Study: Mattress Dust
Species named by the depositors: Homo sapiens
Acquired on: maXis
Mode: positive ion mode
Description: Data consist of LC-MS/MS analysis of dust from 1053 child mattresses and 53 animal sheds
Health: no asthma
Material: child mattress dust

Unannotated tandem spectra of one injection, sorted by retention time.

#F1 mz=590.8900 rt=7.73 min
Strong (>40%) at m/z 133.0898 177.1116.

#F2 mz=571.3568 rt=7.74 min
Strong (>40%) at m/z 571.3539.
Weak (<10%) at m/z 133.0862 144.0771 177.1084.

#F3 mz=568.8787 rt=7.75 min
Strong (>40%) at m/z 124.0779 133.0868 144.0811 166.0900 177.1155.

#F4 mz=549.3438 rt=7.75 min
Strong (>40%) at m/z 549.3416.
Medium (10-40%) at m/z 547.3810.
Weak (<10%) at m/z 102.0652 133.0869 144.0795 177.1125 546.3262.

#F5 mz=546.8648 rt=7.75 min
Strong (>40%) at m/z 133.0876 144.0768 221.1357.

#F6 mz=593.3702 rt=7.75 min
Strong (>40%) at m/z 591.4065 593.3682.
Weak (<10%) at m/z 144.0777 177.1154.

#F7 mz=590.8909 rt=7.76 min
Strong (>40%) at m/z 133.0853 144.0768 177.1139.

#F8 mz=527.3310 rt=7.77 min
Strong (>40%) at m/z 527.3304.
Weak (<10%) at m/z 133.0863 144.0776 166.0918 177.1147 524.3279 524.8210.

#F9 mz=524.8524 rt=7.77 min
Strong (>40%) at m/z 184.0741.
Medium (10-40%) at m/z 104.1073 124.9997 133.0847 144.0755 166.0890 177.1127 185.0737 217.1047 339.2820 504.3541 522.3599.

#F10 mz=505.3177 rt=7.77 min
Strong (>40%) at m/z 505.3175.
Medium (10-40%) at m/z 503.3561.
Weak (<10%) at m/z 133.0856 144.0740 177.1159 235.1577 502.8090.

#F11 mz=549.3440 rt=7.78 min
Strong (>40%) at m/z 547.3819 549.3425.
Weak (<10%) at m/z 133.0869 177.1122.

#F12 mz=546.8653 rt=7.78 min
Strong (>40%) at m/z 133.0871 144.0780 166.0884.

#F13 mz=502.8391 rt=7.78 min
Strong (>40%) at m/z 133.0866 144.0802 166.0897 177.1121.
Medium (10-40%) at m/z 102.0685 389.2160.

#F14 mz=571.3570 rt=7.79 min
Strong (>40%) at m/z 571.3566.
Weak (<10%) at m/z 133.0864 177.1135.

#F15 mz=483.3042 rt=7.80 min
Strong (>40%) at m/z 483.3029.
Medium (10-40%) at m/z 133.0875.
Weak (<10%) at m/z 144.0769 177.1115 184.0761 480.2974 480.7976.

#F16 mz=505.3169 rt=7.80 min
Strong (>40%) at m/z 503.3547 505.3173.
Medium (10-40%) at m/z 144.0799.
Weak (<10%) at m/z 133.0841 166.0912 177.1146.

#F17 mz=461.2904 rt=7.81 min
Strong (>40%) at m/z 459.3292 461.2910.
Medium (10-40%) at m/z 133.0846.
Weak (<10%) at m/z 124.0793 177.1106 458.7805.

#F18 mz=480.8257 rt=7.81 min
Strong (>40%) at m/z 133.0883 166.0909 177.1122.

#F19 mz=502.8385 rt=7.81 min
Strong (>40%) at m/z 133.0842 177.1138.

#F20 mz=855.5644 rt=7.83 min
Strong (>40%) at m/z 855.5633.
Weak (<10%) at m/z 133.0857 177.1126.

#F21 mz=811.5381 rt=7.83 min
Strong (>40%) at m/z 811.5376.
Weak (<10%) at m/z 133.0851 199.0722 299.1614 399.2514 400.2513 808.5908.

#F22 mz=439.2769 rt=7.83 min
Strong (>40%) at m/z 439.2773.
Weak (<10%) at m/z 133.0840 177.1145 436.7677.

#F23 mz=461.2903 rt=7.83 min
Strong (>40%) at m/z 459.3279 461.2887.
Weak (<10%) at m/z 133.0899 144.0766.

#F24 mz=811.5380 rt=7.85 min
Strong (>40%) at m/z 811.5378.
Weak (<10%) at m/z 133.0859 199.0730 399.2485 807.5894.

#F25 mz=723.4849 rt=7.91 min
Strong (>40%) at m/z 723.4835.

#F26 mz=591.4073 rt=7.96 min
Strong (>40%) at m/z 591.4079.

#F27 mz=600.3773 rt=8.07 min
Strong (>40%) at m/z 600.3754.
Weak (<10%) at m/z 133.0863 166.0915.

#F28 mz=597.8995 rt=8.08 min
Strong (>40%) at m/z 133.0867 595.3833.

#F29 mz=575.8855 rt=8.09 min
Strong (>40%) at m/z 133.0864 141.1629 455.3311 495.3259.

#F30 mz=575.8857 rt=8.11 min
Strong (>40%) at m/z 144.0753 239.0884 455.3294 456.3388 495.3312.
